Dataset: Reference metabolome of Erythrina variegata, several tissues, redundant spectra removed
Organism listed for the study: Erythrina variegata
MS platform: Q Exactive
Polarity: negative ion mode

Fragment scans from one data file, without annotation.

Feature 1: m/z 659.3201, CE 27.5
659.3184[999] 623.3400[475] 311.8158[194] 175.8359[187] 147.8892[182] 85.1187[190] 78.9587[241] 70.8847[410] 61.9883[701] 59.0135[236]

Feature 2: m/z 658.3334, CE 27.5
502.2939[43] 277.2165[34] 141.0170[816] 59.0138[999]

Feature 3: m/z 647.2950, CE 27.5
96.9601[999] 79.9573[26] 59.0137[32]

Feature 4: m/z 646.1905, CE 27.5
611.2180[35] 610.2142[269] 449.1626[30] 448.1608[334] 287.1118[35] 286.1082[579] 163.0598[31] 162.0560[999] 122.0371[33]

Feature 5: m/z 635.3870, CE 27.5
635.3925[319] 488.4088[229] 456.3331[230] 280.2359[830] 279.2344[999] 78.9589[345] 59.0137[260]

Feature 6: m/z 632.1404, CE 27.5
419.1131[111] 387.0856[56] 372.0631[43] 357.0400[22] 269.0818[34] 254.0569[27] 61.9883[999]

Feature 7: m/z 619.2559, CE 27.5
619.2558[870] 587.2292[53] 534.2221[116] 533.2191[899] 532.2111[80] 519.1996[47] 518.1957[462] 503.1687[28] 501.1919[21] 474.2047[60] 473.1976[146] 460.1855[118] 459.1823[999] 430.1793[23] 416.1642[113] 415.1567[33]

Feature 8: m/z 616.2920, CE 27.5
96.9601[999] 79.9573[27]

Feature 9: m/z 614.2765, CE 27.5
96.9601[999] 79.9574[24]

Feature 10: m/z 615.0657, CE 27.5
96.9601[999] 79.9573[30]

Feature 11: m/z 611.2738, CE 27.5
96.9601[999] 79.9574[31] 78.9591[26]

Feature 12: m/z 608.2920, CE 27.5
61.9883[999] 59.0138[24]

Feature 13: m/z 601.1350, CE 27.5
452.1081[39] 451.1031[498] 419.0768[134] 327.0510[41] 301.0713[38] 299.0571[21] 295.0248[24] 273.0765[101] 269.0446[36] 241.0504[68] 226.0272[64] 223.0398[21] 123.0452[999] 108.0217[362] 61.9883[46]

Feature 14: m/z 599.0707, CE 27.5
253.0507[23] 96.9600[999] 79.9574[28]

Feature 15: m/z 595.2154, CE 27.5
475.1187[40] 415.0974[21] 385.0876[82] 384.0800[21] 383.0757[23] 355.0752[112] 354.0695[49] 353.0666[51] 325.0687[20] 299.0776[171] 298.0791[23] 297.0776[27] 295.1302[74] 138.0278[20] 137.0244[999] 127.0510[28] 119.0501[27] 96.9601[55] 93.0346[425] 71.0138[24]

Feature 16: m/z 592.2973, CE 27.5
61.9883[999]

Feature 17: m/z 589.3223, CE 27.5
75.0087[999]

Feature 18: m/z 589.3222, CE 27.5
75.0087[999]

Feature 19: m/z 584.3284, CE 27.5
96.9601[25] 61.9883[999] 59.0137[22]

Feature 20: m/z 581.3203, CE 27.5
280.2363[29] 279.2327[34] 61.9883[999]

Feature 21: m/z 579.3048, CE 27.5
278.2205[26] 277.2172[28] 61.9883[999]

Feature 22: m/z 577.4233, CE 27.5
577.4235[541] 278.2202[45] 277.2170[999] 59.0136[21]

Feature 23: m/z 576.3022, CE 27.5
61.9883[999]

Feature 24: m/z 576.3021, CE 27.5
61.9883[999]

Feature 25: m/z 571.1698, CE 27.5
96.9601[999] 79.9574[28]

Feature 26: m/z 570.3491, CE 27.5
61.9883[999]

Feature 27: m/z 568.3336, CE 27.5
61.9883[999]

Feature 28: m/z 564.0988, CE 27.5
361.1654[124] 330.1429[44] 329.1390[72] 254.0535[38] 253.0504[999] 175.0763[20] 165.0552[27] 160.0529[25] 121.0295[20] 88.9880[20] 61.9883[238]

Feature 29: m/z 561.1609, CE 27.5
561.1573[999] 475.0893[34] 471.1278[60] 441.1194[147] 429.1746[31] 367.0822[201] 357.1339[120] 349.0705[42] 337.0715[323] 321.0772[31] 312.0628[36] 309.0769[95] 295.0615[41] 281.0819[202] 279.0664[52] 267.0659[36] 249.1126[46] 205.1230[42] 151.0401[87] 149.0453[86] 136.0165[79] 119.0350[37] 113.0245[84] 101.0244[75] 89.0244[113] 85.0294[36] 71.0138[98] 59.0138[210]

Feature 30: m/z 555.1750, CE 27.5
96.9601[999] 79.9574[30] 59.0138[22]

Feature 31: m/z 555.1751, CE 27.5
96.9601[999] 79.9573[26]

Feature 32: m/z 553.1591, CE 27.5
156.0064[28] 96.9601[999] 79.9574[32] 59.0138[42]

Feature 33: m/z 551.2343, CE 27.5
551.2311[679] 507.2791[214] 491.3188[66] 465.2679[54] 389.1814[719] 341.1083[199] 329.1607[311] 299.1494[92] 269.1377[65] 251.1284[187] 227.1287[999] 209.1171[61] 207.1374[64] 183.1388[883] 179.0341[49] 165.1283[406] 161.0448[46] 119.0352[91] 113.0245[153] 101.0243[289] 89.0243[285] 85.0294[91] 75.0085[53] 73.0293[70] 71.0138[299] 61.9881[50] 59.0138[651] 57.0342[62]

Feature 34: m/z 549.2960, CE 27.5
96.9601[999] 79.9574[24]

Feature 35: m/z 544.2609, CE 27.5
61.9883[999] 59.0137[20]

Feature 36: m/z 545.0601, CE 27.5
96.9601[999] 79.9573[24]

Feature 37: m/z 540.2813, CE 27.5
61.9883[999]

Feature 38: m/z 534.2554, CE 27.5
96.9601[37] 61.9883[999]

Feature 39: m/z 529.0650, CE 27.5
96.9600[999] 79.9573[26]

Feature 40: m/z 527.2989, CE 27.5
159.0254[440] 124.3431[463] 112.5208[377] 95.8372[458] 85.6367[458] 84.9079[376] 84.5064[354] 73.3792[424] 71.2039[418] 70.7658[999] 70.7625[425]

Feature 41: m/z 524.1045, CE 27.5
462.1109[50] 461.1090[999] 371.0764[48] 362.1696[21] 342.0700[34] 341.0663[870] 330.0398[21] 326.0426[38] 313.0703[47] 309.0394[23] 299.0524[38] 298.0480[883] 297.0402[126] 285.0402[43] 96.9603[47] 71.0138[35] 61.9883[658] 59.0139[64]

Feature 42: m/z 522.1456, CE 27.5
61.9883[999]

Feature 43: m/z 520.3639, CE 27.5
61.9882[999]

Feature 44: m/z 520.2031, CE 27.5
460.2006[23] 367.1033[23] 168.0382[47] 167.0349[113] 153.0554[26] 125.0244[34] 123.0453[39] 101.0244[25] 89.0243[26] 81.0346[20] 71.0138[21] 61.9883[999] 59.0137[259]

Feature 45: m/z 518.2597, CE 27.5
61.9883[999]

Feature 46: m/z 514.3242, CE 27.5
61.9883[999]

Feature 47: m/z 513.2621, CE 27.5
311.0556[999] 211.1336[838] 164.7938[781] 153.0374[820] 96.0655[784] 81.8880[625] 63.0712[703] 56.9939[705]

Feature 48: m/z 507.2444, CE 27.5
507.2388[995] 489.2337[101] 477.1902[51] 465.2710[45] 447.2531[30] 303.2148[25] 279.1064[27] 269.1371[30] 237.0977[84] 227.1287[244] 225.1495[45] 209.1180[66] 207.1374[20] 161.0454[59] 113.0243[53] 101.0243[119] 99.0450[20] 99.0087[21] 89.0245[25] 88.9880[28] 87.0086[22] 85.0294[67] 83.0139[28] 73.0294[64] 71.0138[156] 61.9883[31] 59.0138[999]

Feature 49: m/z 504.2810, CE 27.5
61.9883[999]

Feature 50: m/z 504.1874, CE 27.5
504.1864[46] 301.1271[34] 300.1239[644] 163.0597[22] 162.0560[999]

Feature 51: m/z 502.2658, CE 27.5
61.9883[999]
